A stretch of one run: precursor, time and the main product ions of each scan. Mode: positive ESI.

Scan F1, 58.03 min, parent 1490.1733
# large, above 40% of base peak
184.073
# medium, 10-40%
125.000 / 185.077
# small, below 10%
98.984

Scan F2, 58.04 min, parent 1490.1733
# large, above 40% of base peak
744.742 / 745.719 / 746.703
# medium, 10-40%
759.736
# small, below 10%
758.685 / 760.746 / 927.710 / 928.780 / 929.847 / 1431.297

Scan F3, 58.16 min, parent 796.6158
# large, above 40% of base peak
184.041
# medium, 10-40%
185.008 / 654.752
# small, below 10%
526.491 / 527.472 / 655.754 / 737.655

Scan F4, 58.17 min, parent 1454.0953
# large, above 40% of base peak
184.073
# medium, 10-40%
339.289 / 361.273
# small, below 10%
125.000 / 180.164 / 185.076 / 313.277 / 392.290

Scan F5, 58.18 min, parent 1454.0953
# large, above 40% of base peak
702.647 / 752.682
# medium, 10-40%
364.272 / 392.341 / 611.638 / 952.908 / 974.905
# small, below 10%
361.318 / 561.614 / 734.675

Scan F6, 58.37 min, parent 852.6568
# large, above 40% of base peak
184.073
# medium, 10-40%
852.661
# small, below 10%
132.977 / 185.078 / 262.051 / 335.867 / 544.587 / 670.605 / 701.782 / 814.134

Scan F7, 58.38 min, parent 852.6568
# large, above 40% of base peak
721.793 / 794.721
# medium, 10-40%
184.057 / 570.595 / 720.740 / 793.727
# small, below 10%
669.617 / 792.692 / 820.850 / 835.747

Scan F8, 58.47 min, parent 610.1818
# large, above 40% of base peak
355.070
# medium, 10-40%
149.045 / 221.084 / 281.051 / 285.010 / 299.061 / 400.984 / 415.037
# small, below 10%
239.095 / 266.999

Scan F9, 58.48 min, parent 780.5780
# large, above 40% of base peak
184.073 / 388.293 / 389.296
# medium, 10-40%
387.289 / 393.297
# small, below 10%
295.320 / 362.277 / 392.293 / 394.297 / 780.589

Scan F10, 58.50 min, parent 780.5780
# large, above 40% of base peak
388.336 / 392.352 / 393.368 / 394.376 / 762.724
# medium, 10-40%
184.013 / 387.357 / 389.352 / 639.690 / 761.750

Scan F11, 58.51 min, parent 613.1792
# large, above 40% of base peak
355.070 / 356.070 / 357.068 / 358.068
# medium, 10-40%
149.045 / 221.084 / 222.085 / 223.081 / 301.060 / 418.036

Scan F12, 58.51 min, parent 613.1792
# large, above 40% of base peak
356.127 / 357.133 / 358.132
# medium, 10-40%
307.339 / 308.359 / 355.155 / 580.287
# small, below 10%
221.141 / 283.164 / 594.731

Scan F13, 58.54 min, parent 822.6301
# large, above 40% of base peak
184.002
# medium, 10-40%
184.989 / 681.722
# small, below 10%
186.048 / 544.497 / 639.715 / 763.755

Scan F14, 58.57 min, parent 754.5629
# large, above 40% of base peak
392.355 / 393.373 / 394.375 / 613.693
# medium, 10-40%
361.335 / 362.331 / 363.328 / 736.681
# small, below 10%
390.402 / 735.705

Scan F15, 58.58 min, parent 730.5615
# large, above 40% of base peak
184.073 / 337.273 / 338.276 / 339.280
# medium, 10-40%
295.319 / 392.295 / 393.296
# small, below 10%
95.085 / 294.315 / 394.295

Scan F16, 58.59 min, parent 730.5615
# large, above 40% of base peak
392.346 / 393.346 / 394.335
# medium, 10-40%
337.322 / 338.314 / 339.297 / 712.703
# small, below 10%
391.372 / 589.681 / 711.661

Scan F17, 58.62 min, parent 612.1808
# large, above 40% of base peak
355.070 / 357.068
# medium, 10-40%
149.045 / 221.084 / 281.051 / 285.009 / 307.299 / 356.070 / 402.981 / 417.033

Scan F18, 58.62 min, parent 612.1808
# large, above 40% of base peak
355.145 / 356.186 / 357.166
# small, below 10%
221.185 / 281.193 / 283.221 / 373.208 / 579.324 / 593.825 / 595.400

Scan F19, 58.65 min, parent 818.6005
# large, above 40% of base peak
184.017 / 677.727 / 758.709 / 759.708 / 775.683
# medium, 10-40%
550.491 / 633.770
# small, below 10%
508.495 / 695.671 / 757.743

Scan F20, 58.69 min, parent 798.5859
# large, above 40% of base peak
184.073
# medium, 10-40%
185.077 / 186.077
# small, below 10%
125.000 / 187.081 / 657.574

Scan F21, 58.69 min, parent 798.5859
# large, above 40% of base peak
184.003 / 656.705 / 657.706
# medium, 10-40%
185.003 / 186.008 / 655.749
# small, below 10%
528.443 / 529.514 / 738.685 / 755.682

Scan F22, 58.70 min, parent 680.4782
# large, above 40% of base peak
644.832 / 662.762
# medium, 10-40%
498.428 / 663.679
# small, below 10%
297.350 / 382.473 / 499.464 / 620.226 / 622.370 / 634.610

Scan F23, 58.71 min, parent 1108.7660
# large, above 40% of base peak
604.712 / 1090.944
# medium, 10-40%
622.761 / 928.951 / 946.813
# small, below 10%
264.263 / 498.575 / 586.776 / 766.904 / 784.921

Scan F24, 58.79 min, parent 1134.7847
# large, above 40% of base peak
630.776 / 1116.946
# medium, 10-40%
792.822 / 954.958 / 972.926
# small, below 10%
264.327 / 612.780 / 648.864 / 810.779 / 971.948

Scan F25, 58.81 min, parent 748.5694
# large, above 40% of base peak
607.681
# medium, 10-40%
184.022 / 606.726
# small, below 10%
185.043 / 186.071 / 605.706

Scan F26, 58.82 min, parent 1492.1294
# large, above 40% of base peak
605.722 / 746.779
# medium, 10-40%
744.807 / 745.889 / 747.809 / 748.817
# small, below 10%
720.798 / 721.747 / 759.839 / 760.785

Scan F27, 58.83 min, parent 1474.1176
# large, above 40% of base peak
605.770 / 746.734
# medium, 10-40%
392.408 / 728.815 / 996.922
# small, below 10%
710.827 / 727.946 / 873.682 / 875.758 / 1231.994

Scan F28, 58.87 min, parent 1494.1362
# large, above 40% of base peak
605.687 / 606.697 / 607.719 / 746.757 / 747.757
# medium, 10-40%
748.758
# small, below 10%
734.811 / 735.739 / 745.856 / 774.797

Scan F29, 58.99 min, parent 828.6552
# large, above 40% of base peak
605.816 / 768.710
# medium, 10-40%
769.735
# small, below 10%
184.028 / 185.104 / 490.510 / 546.489 / 725.745 / 770.856 / 810.859

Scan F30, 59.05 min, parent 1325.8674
# large, above 40% of base peak
942.926 / 1307.949
# medium, 10-40%
600.705 / 601.861 / 680.678 / 1104.851 / 1146.132 / 1267.065 / 1281.893 / 1307.121

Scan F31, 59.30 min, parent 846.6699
# large, above 40% of base peak
184.043 / 705.768
# medium, 10-40%
661.785 / 787.753 / 788.907
# small, below 10%
478.575 / 526.467 / 659.787 / 660.882 / 786.806

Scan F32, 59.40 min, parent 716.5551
# large, above 40% of base peak
378.352
# medium, 10-40%
339.342 / 698.702
# small, below 10%
364.347 / 392.361

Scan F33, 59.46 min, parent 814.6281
# large, above 40% of base peak
184.060
# medium, 10-40%
185.060 / 754.687
# small, below 10%
186.033 / 629.742 / 630.814 / 753.726 / 755.699 / 795.864 / 796.874

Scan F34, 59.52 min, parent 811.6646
# large, above 40% of base peak
184.044 / 752.672
# medium, 10-40%
628.641 / 753.646 / 793.800
# small, below 10%
184.998 / 629.732 / 751.760 / 794.814

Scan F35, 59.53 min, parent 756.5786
# large, above 40% of base peak
184.073
# medium, 10-40%
363.289 / 364.293 / 365.296
# small, below 10%
146.982 / 392.293 / 393.297 / 551.501 / 573.484 / 697.476

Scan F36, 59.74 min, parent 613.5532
# large, above 40% of base peak
307.303 / 595.663
# medium, 10-40%
277.218 / 305.264
# small, below 10%
279.325 / 287.251 / 289.337 / 357.200 / 539.575 / 577.734

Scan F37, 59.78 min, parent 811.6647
# large, above 40% of base peak
184.043 / 751.721 / 752.671
# medium, 10-40%
627.698 / 628.710 / 793.838

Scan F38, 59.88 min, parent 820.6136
# large, above 40% of base peak
184.036
# medium, 10-40%
504.486 / 552.497 / 679.751 / 760.729
# small, below 10%
508.532 / 635.754 / 677.949 / 678.749 / 761.740

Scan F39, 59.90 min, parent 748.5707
# large, above 40% of base peak
183.996 / 607.657
# medium, 10-40%
606.680 / 624.655
# small, below 10%
184.995 / 186.057 / 308.352 / 364.283 / 385.294 / 605.675

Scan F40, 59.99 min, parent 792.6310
# large, above 40% of base peak
184.073
# medium, 10-40%
185.077 / 186.077
# small, below 10%
125.000 / 146.982 / 187.081

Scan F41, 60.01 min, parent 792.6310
# large, above 40% of base peak
184.059 / 733.691
# medium, 10-40%
185.035 / 186.039 / 651.717
# small, below 10%
187.044 / 526.572 / 609.681 / 732.825 / 749.666

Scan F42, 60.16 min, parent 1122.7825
# large, above 40% of base peak
618.723 / 1104.915
# medium, 10-40%
942.939 / 960.968
# small, below 10%
264.258 / 600.782 / 636.702 / 780.836 / 798.704 / 960.080

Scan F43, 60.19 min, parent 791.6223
# large, above 40% of base peak
184.073
# medium, 10-40%
185.077 / 186.078
# small, below 10%
125.000

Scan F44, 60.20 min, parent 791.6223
# large, above 40% of base peak
184.023
# medium, 10-40%
184.991 / 186.008

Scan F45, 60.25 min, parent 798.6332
# large, above 40% of base peak
183.996
# medium, 10-40%
184.996 / 657.666
# small, below 10%
185.990 / 504.526 / 528.426 / 529.450 / 738.707 / 739.680 / 755.665

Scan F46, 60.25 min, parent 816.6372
# large, above 40% of base peak
184.073
# medium, 10-40%
146.982 / 185.077 / 757.511
# small, below 10%
125.000 / 186.077 / 307.300 / 633.518 / 675.528

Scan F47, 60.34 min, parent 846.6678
# large, above 40% of base peak
661.765 / 788.767
# medium, 10-40%
184.043
# small, below 10%
526.460 / 578.528 / 660.891 / 705.718 / 723.703 / 787.809 / 828.833

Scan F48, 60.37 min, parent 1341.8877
# large, above 40% of base peak
958.947 / 1138.727 / 1324.014
# medium, 10-40%
633.827 / 977.140 / 1120.136 / 1121.181 / 1180.367 / 1190.995 / 1299.432

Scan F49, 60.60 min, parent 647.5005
# large, above 40% of base peak
361.377 / 389.364
# medium, 10-40%
259.274 / 269.270
# small, below 10%
177.160 / 403.492 / 629.748

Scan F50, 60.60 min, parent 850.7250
# large, above 40% of base peak
283.263 / 284.266 / 311.294 / 312.298
# medium, 10-40%
184.073 / 285.269 / 313.301
# small, below 10%
185.077 / 667.472

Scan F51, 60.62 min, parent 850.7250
# large, above 40% of base peak
283.244 / 284.270 / 311.309 / 312.318 / 313.305
# medium, 10-40%
285.248 / 572.431 / 667.652 / 709.624 / 791.639

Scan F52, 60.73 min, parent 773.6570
# large, above 40% of base peak
184.033
# medium, 10-40%
184.994 / 731.634 / 756.792
# small, below 10%
339.353 / 496.425 / 633.766 / 650.821 / 755.820

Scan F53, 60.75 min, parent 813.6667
# large, above 40% of base peak
184.031 / 753.656
# medium, 10-40%
754.650
# small, below 10%
185.006 / 628.663 / 629.625 / 630.753 / 752.737 / 794.832 / 795.831

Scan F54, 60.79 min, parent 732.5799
# large, above 40% of base peak
184.073 / 340.293
# medium, 10-40%
339.289 / 341.295
# small, below 10%
185.077 / 295.319 / 368.324 / 392.292 / 393.296 / 394.298

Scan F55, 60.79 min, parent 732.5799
# large, above 40% of base peak
392.364 / 393.378 / 394.356
# medium, 10-40%
184.014 / 339.355 / 340.357 / 341.329 / 714.714
# small, below 10%
364.337 / 713.725

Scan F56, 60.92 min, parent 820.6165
# large, above 40% of base peak
184.037
# medium, 10-40%
552.489 / 679.700 / 760.741 / 761.703 / 777.708
# small, below 10%
504.514 / 508.429 / 635.799 / 760.071

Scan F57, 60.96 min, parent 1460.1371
# large, above 40% of base peak
730.796
# medium, 10-40%
712.847 / 718.817 / 729.961 / 757.087 / 974.115 / 1319.388 / 1398.207 / 1401.131 / 1414.224

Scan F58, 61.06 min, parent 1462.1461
# large, above 40% of base peak
718.886 / 744.798
# medium, 10-40%
587.019 / 733.016 / 817.651 / 851.458 / 982.937 / 1027.880 / 1321.219 / 1444.349

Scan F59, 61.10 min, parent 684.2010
# large, above 40% of base peak
221.084 / 341.018 / 355.070 / 359.028 / 429.088
# medium, 10-40%
149.045 / 225.043 / 239.095 / 281.051 / 285.010

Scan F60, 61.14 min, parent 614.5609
# large, above 40% of base peak
314.342 / 340.375 / 579.719 / 597.687
# medium, 10-40%
313.338 / 315.349 / 339.379 / 341.386 / 596.835
# small, below 10%
264.287

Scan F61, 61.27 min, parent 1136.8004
# large, above 40% of base peak
632.755 / 1118.947
# medium, 10-40%
956.881 / 974.861
# small, below 10%
264.308 / 614.806 / 650.761 / 794.814 / 812.903

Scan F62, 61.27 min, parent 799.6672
# large, above 40% of base peak
183.985
# medium, 10-40%
658.682 / 781.771
# small, below 10%
184.979 / 657.715 / 739.677

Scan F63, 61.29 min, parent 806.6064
# large, above 40% of base peak
283.263 / 284.266 / 311.294 / 312.298
# medium, 10-40%
184.073 / 313.301 / 415.321
# small, below 10%
285.269 / 361.274 / 392.292

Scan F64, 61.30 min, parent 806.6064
# large, above 40% of base peak
283.309 / 284.275 / 311.369 / 312.337
# medium, 10-40%
313.305 / 392.351 / 415.380 / 446.415 / 788.756
# small, below 10%
285.255

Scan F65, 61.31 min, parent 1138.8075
# large, above 40% of base peak
634.791 / 1120.954
# medium, 10-40%
632.728 / 633.775 / 959.004
# small, below 10%
652.827 / 795.899 / 796.945 / 976.232 / 976.986

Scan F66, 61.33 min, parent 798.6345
# large, above 40% of base peak
184.044
# medium, 10-40%
185.024 / 657.770
# small, below 10%
186.052 / 509.599 / 528.505 / 529.496 / 738.784 / 739.734 / 755.695

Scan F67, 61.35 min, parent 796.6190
# large, above 40% of base peak
184.005
# medium, 10-40%
528.409 / 655.673 / 736.659
# small, below 10%
184.942 / 508.475 / 737.663

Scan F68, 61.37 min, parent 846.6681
# large, above 40% of base peak
661.763
# medium, 10-40%
184.024 / 787.747 / 788.805 / 803.709
# small, below 10%
578.514 / 705.727 / 723.755 / 786.821 / 828.938

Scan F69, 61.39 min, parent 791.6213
# large, above 40% of base peak
184.073
# medium, 10-40%
185.077 / 186.077
# small, below 10%
125.000

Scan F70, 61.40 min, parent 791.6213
# large, above 40% of base peak
183.990
# medium, 10-40%
184.979 / 185.976
# small, below 10%
649.645 / 650.630 / 731.606 / 732.662 / 747.560 / 748.605

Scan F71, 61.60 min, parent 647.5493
# large, above 40% of base peak
287.237 / 288.240 / 289.243 / 342.308 / 647.556
# medium, 10-40%
189.163 / 270.230 / 341.304 / 343.311 / 362.277

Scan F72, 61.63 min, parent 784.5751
# large, above 40% of base peak
184.040 / 724.756 / 725.673
# medium, 10-40%
601.667 / 642.751 / 643.748
# small, below 10%
185.004 / 600.650 / 629.821 / 723.737

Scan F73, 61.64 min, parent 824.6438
# large, above 40% of base peak
184.073
# medium, 10-40%
185.077 / 824.645
# small, below 10%
186.077 / 198.089

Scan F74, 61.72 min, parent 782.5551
# large, above 40% of base peak
184.032 / 641.749 / 723.669
# medium, 10-40%
390.380 / 392.399 / 393.406 / 420.424 / 421.435 / 599.646 / 722.761

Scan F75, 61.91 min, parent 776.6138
# large, above 40% of base peak
652.784
# medium, 10-40%
184.047 / 392.387 / 635.764
# small, below 10%
185.019 / 186.031 / 385.380 / 634.769 / 758.751

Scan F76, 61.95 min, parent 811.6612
# large, above 40% of base peak
184.073
# medium, 10-40%
146.982 / 627.592 / 751.587
# small, below 10%
185.077 / 605.549 / 626.583 / 628.530 / 628.599 / 752.601

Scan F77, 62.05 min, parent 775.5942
# large, above 40% of base peak
184.073
# medium, 10-40%
185.077 / 186.077
# small, below 10%
125.000 / 198.089

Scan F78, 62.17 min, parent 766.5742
# large, above 40% of base peak
184.022 / 707.616
# medium, 10-40%
406.380 / 526.494 / 625.625
# small, below 10%
361.304 / 611.691 / 706.662 / 723.663

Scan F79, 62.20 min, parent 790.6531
# large, above 40% of base peak
184.073
# medium, 10-40%
185.077 / 186.077
# small, below 10%
125.000

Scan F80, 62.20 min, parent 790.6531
# large, above 40% of base peak
184.030
# medium, 10-40%
185.037 / 186.028 / 605.729 / 772.838
# small, below 10%
649.704 / 747.710 / 771.899

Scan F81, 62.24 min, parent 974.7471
# large, above 40% of base peak
632.812 / 956.962
# medium, 10-40%
650.921
# small, below 10%
709.780 / 772.866 / 773.948 / 791.801 / 794.919 / 914.883 / 936.807

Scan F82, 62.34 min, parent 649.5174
# large, above 40% of base peak
363.363 / 391.357
# medium, 10-40%
259.244
# small, below 10%
261.326 / 269.250 / 403.342 / 405.388 / 631.757

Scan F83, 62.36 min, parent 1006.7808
# large, above 40% of base peak
282.302 / 724.737
# medium, 10-40%
548.690 / 611.790 / 725.757 / 823.742 / 899.421 / 947.841 / 964.484 / 966.664

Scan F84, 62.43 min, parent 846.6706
# large, above 40% of base peak
184.073 / 705.578
# medium, 10-40%
164.008 / 683.596
# small, below 10%
120.966 / 146.982 / 397.367 / 522.330 / 787.556 / 803.551

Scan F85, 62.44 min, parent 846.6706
# large, above 40% of base peak
661.760 / 705.737 / 787.722 / 803.729
# medium, 10-40%
837.555
# small, below 10%
184.062 / 630.757 / 723.830 / 788.743 / 838.264

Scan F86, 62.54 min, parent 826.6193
# large, above 40% of base peak
184.073
# medium, 10-40%
185.077 / 685.608
# small, below 10%
125.000 / 186.077 / 398.370

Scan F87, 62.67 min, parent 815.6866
# large, above 40% of base peak
184.052
# medium, 10-40%
185.020 / 797.875
# small, below 10%
186.038 / 797.242

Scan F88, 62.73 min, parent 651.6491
# large, above 40% of base peak
261.258 / 593.740
# medium, 10-40%
205.162 / 363.421 / 405.412 / 633.831
# small, below 10%
165.102 / 177.101 / 191.218 / 307.374

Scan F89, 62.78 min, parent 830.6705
# large, above 40% of base peak
184.073
# medium, 10-40%
164.008 / 787.560
# small, below 10%
120.966 / 146.982 / 185.077 / 307.300 / 309.278 / 519.284 / 689.584

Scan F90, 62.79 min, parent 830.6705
# large, above 40% of base peak
787.697
# medium, 10-40%
184.014 / 414.349 / 689.735 / 771.668
# small, below 10%
528.807 / 707.900 / 772.692 / 812.845 / 821.335

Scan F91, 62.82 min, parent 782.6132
# large, above 40% of base peak
392.327
# medium, 10-40%
184.001 / 391.399 / 420.382 / 641.711 / 723.598 / 764.715
# small, below 10%
393.338 / 599.627 / 722.643

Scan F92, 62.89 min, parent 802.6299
# large, above 40% of base peak
184.045 / 661.761
# medium, 10-40%
660.794
# small, below 10%
185.022 / 198.049 / 659.813 / 678.851 / 743.762 / 759.712 / 784.906

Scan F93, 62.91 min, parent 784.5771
# large, above 40% of base peak
184.020 / 643.746 / 725.634
# medium, 10-40%
392.367 / 393.345 / 724.660
# small, below 10%
394.363 / 600.655 / 601.656 / 766.811

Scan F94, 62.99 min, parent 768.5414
# large, above 40% of base peak
627.691
# medium, 10-40%
184.042 / 709.675
# small, below 10%
406.390 / 708.733

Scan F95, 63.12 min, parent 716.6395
# large, above 40% of base peak
283.332 / 311.384
# medium, 10-40%
699.656

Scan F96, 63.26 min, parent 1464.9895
# large, above 40% of base peak
739.615 / 745.880 / 846.759 / 854.671 / 1402.550 / 1422.020 / 1447.146
# medium, 10-40%
717.960 / 889.843 / 1193.515

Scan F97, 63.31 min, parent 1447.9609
# large, above 40% of base peak
597.627 / 599.651 / 1429.995
# medium, 10-40%
849.660 / 927.525 / 1013.973 / 1168.138 / 1186.110 / 1350.246 / 1398.295

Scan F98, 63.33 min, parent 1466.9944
# large, above 40% of base peak
718.670 / 749.785 / 1335.990
# medium, 10-40%
687.316 / 704.841 / 767.681 / 895.757 / 1156.871 / 1335.133 / 1449.319

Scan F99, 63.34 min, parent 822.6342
# large, above 40% of base peak
184.012
# medium, 10-40%
554.476 / 762.674 / 763.715
# small, below 10%
508.546 / 526.427 / 681.725 / 779.764

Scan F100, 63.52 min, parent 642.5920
# large, above 40% of base peak
341.352 / 607.823 / 625.719
# medium, 10-40%
262.294 / 339.389 / 340.336 / 343.329 / 537.655 / 624.737
# small, below 10%
383.445

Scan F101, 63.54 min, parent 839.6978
# large, above 40% of base peak
184.004
# medium, 10-40%
698.679 / 779.776 / 780.760 / 821.805
# small, below 10%
184.867 / 654.704 / 656.778 / 762.669 / 792.656

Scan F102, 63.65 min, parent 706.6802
# large, above 40% of base peak
183.983 / 630.743 / 648.686
# medium, 10-40%
565.699 / 580.536 / 601.686 / 688.742 / 689.696
# small, below 10%
393.437 / 409.489

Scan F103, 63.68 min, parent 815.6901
# large, above 40% of base peak
184.045
# medium, 10-40%
185.022 / 797.823
# small, below 10%
186.003 / 797.131

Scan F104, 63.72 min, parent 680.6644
# large, above 40% of base peak
379.340 / 383.360 / 603.671 / 622.679
# medium, 10-40%
381.327 / 407.388 / 575.653 / 604.787 / 662.748 / 663.667

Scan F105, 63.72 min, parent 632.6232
# large, above 40% of base peak
264.268 / 265.272
# medium, 10-40%
252.268 / 253.272 / 266.275 / 282.279 / 283.282 / 613.610
# small, below 10%
614.617 / 632.631

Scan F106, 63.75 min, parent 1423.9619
# large, above 40% of base peak
573.584 / 599.606
# medium, 10-40%
1294.298 / 1406.203
# small, below 10%
799.704 / 876.748 / 990.121 / 1171.974 / 1188.321 / 1190.249

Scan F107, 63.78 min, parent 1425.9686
# large, above 40% of base peak
574.763 / 599.674 / 600.735 / 1327.893 / 1408.138
# medium, 10-40%
563.540 / 601.772 / 909.892 / 1096.781 / 1296.376

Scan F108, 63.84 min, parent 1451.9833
# large, above 40% of base peak
599.650 / 600.638
# medium, 10-40%
601.556 / 1433.468
# small, below 10%
881.763 / 1016.856 / 1170.993 / 1171.887 / 1189.838 / 1434.286

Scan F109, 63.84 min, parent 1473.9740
# large, above 40% of base peak
274.969 / 600.505
# medium, 10-40%
256.958 / 599.502 / 601.510
# small, below 10%
95.085 / 133.100 / 176.993 / 195.003 / 275.974

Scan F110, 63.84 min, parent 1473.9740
# large, above 40% of base peak
600.603 / 873.565 / 874.570 / 875.556
# medium, 10-40%
599.559 / 601.620
# small, below 10%
855.531 / 856.542 / 857.526

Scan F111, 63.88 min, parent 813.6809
# large, above 40% of base peak
184.053
# medium, 10-40%
795.851 / 796.870
# small, below 10%
185.038

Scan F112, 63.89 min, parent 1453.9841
# large, above 40% of base peak
600.726 / 601.750 / 602.709
# medium, 10-40%
599.786 / 603.714 / 827.638 / 934.946 / 1117.822 / 1138.841 / 1191.067

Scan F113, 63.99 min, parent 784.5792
# large, above 40% of base peak
183.975
# medium, 10-40%
392.310 / 393.366
# small, below 10%
184.970 / 390.245 / 446.362 / 643.749 / 766.742

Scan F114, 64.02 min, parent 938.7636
# large, above 40% of base peak
791.726
# medium, 10-40%
679.528 / 790.572 / 921.124 / 921.897
# small, below 10%
437.259 / 549.543 / 577.685 / 789.586 / 920.063

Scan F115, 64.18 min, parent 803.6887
# large, above 40% of base peak
184.021
# medium, 10-40%
185.001 / 785.853
# small, below 10%
186.007 / 784.868

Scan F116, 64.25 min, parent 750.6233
# large, above 40% of base peak
184.017
# medium, 10-40%
184.997 / 390.327
# small, below 10%
186.074 / 361.323 / 364.335 / 626.756 / 732.717

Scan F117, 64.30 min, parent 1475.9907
# large, above 40% of base peak
600.669 / 874.667 / 875.660 / 876.659
# medium, 10-40%
599.661 / 601.645 / 602.632 / 873.709 / 877.653
# small, below 10%
857.686

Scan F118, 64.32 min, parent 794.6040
# large, above 40% of base peak
184.040
# medium, 10-40%
526.457 / 653.721 / 735.712
# small, below 10%
185.006 / 508.516 / 652.786

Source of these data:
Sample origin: Papio anubis
Instrument: LTQ Orbitrap Velos (Thermo Scientific)
Preparation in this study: Lipid extraction from fetal left ventricle tissue; nanoACQUITY UPLC HSS T3 reverse-phase column, positive ESI, LTQ Orbitrap Velos, m/z 200-2000.
This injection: material: fetal cardiac tissue
Title: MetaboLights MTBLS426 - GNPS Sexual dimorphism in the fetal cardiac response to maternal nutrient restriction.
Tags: Papio anubis
Accession: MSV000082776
